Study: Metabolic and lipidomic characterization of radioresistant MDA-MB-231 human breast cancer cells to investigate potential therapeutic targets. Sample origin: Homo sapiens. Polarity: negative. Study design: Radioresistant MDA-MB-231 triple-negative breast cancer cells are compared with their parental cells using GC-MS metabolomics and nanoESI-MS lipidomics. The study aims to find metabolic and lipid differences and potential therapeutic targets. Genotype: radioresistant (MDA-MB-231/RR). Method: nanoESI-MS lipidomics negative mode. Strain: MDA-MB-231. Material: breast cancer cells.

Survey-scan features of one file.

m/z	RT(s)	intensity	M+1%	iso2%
560.9	32	7.1e3	-	-
809.0	32	5.2e3	-	-
560.6	32	4.8e3	-	-
835.6	32	4.3e3	-	-
593.2	32	3.9e3	-	-
722.6	32	3.2e3	70	-
609.3	32	6.5e3	-	-
614.0	32	5.6e3	-	-
588.0	32	4.9e3	-	-
1062.7	32	4.0e3	-	-
667.2	32	3.5e3	63	-
1038.5	32	3.5e3	-	-
1068.9	32	3.3e3	-	-
776.6	32	3.2e3	-	-
638.9	32	3.0e3	-	-
632.2	32	4.8e3	-	-
819.4	32	4.4e3	-	-
666.5	32	3.8e3	-	-
722.6	32	3.3e3	67	-
804.5	32	3.3e3	-	-
861.5	32	3.1e3	-	-
1065.5	32	3.1e3	-	-
750.5	32	4.4e3	56	-
639.9	32	4.2e3	-	-
1039.6	32	4.0e3	81	-
1066.0	32	3.8e3	-	-
641.6	32	3.7e3	-	-
748.6	32	7.0e3	43	-
598.2	32	4.1e3	-	-
631.0	32	4.0e3	-	-
614.9	32	3.8e3	-	-
757.7	32	4.5e3	-	-
552.1	32	4.4e3	51	-
615.3	32	4.1e3	-	-
791.4	32	3.2e3	-	-
883.5	32	3.0e3	-	-
1013.6	32	2.9e3	-	-
666.1	32	6.3e3	-	-
592.3	32	5.7e3	-	-
1066.7	32	4.3e3	-	-
762.1	32	3.9e3	-	-
1068.3	32	3.7e3	-	-
626.2	32	3.6e3	-	-
581.5	32	3.2e3	-	-
605.0	32	3.2e3	-	-
549.1	32	3.0e3	-	-
1064.0	32	2.9e3	-	-
758.1	33	5.6e3	-	-
597.2	33	4.2e3	-	-
1042.4	33	3.4e3	85	-
832.4	33	3.3e3	-	-
742.6	33	3.2e3	-	-
1061.5	33	3.1e3	-	-
833.6	33	3.0e3	-	-
633.7	33	2.9e3	-	-
830.6	33	2.9e3	-	-
613.0	33	5.2e3	-	-
887.6	33	5.1e3	-	-
1068.1	33	3.9e3	-	-
810.8	33	3.6e3	-	-
534.3	33	3.4e3	-	-
817.8	33	3.1e3	-	-
789.4	33	6.9e3	-	-
792.4	33	3.2e3	-	-
577.4	33	3.1e3	-	-
1038.8	33	3.1e3	-	-
569.4	33	3.1e3	-	-
1069.5	33	3.0e3	73	-
536.4	33	6.5e3	-	-
556.9	33	4.6e3	-	-
818.7	33	4.3e3	-	-
810.4	33	3.7e3	-	-
809.3	33	3.7e3	-	-
569.2	33	3.7e3	-	-
579.4	33	3.1e3	-	-
508.2	33	3.0e3	-	-
605.9	33	3.0e3	-	-
558.9	33	7.0e3	-	-
539.1	33	5.7e3	-	-
581.1	33	3.8e3	-	-
511.4	33	3.2e3	-	-
556.8	33	4.6e3	-	-
630.2	33	4.5e3	-	-
834.5	33	4.3e3	-	-
805.2	33	3.3e3	-	-
721.6	33	3.2e3	-	-
642.1	33	3.1e3	-	-
604.2	33	3.0e3	-	-
510.2	33	2.9e3	-	-
636.9	33	2.9e3	-	-
568.1	33	7.0e3	-	-
818.4	33	5.7e3	-	-
1067.8	33	3.8e3	-	-
775.5	33	3.7e3	-	-
1042.1	33	3.5e3	-	-
642.0	33	3.3e3	-	-
609.9	33	6.9e3	-	-
606.6	33	5.5e3	-	-
609.2	33	5.3e3	-	-
590.2	33	5.2e3	-	-
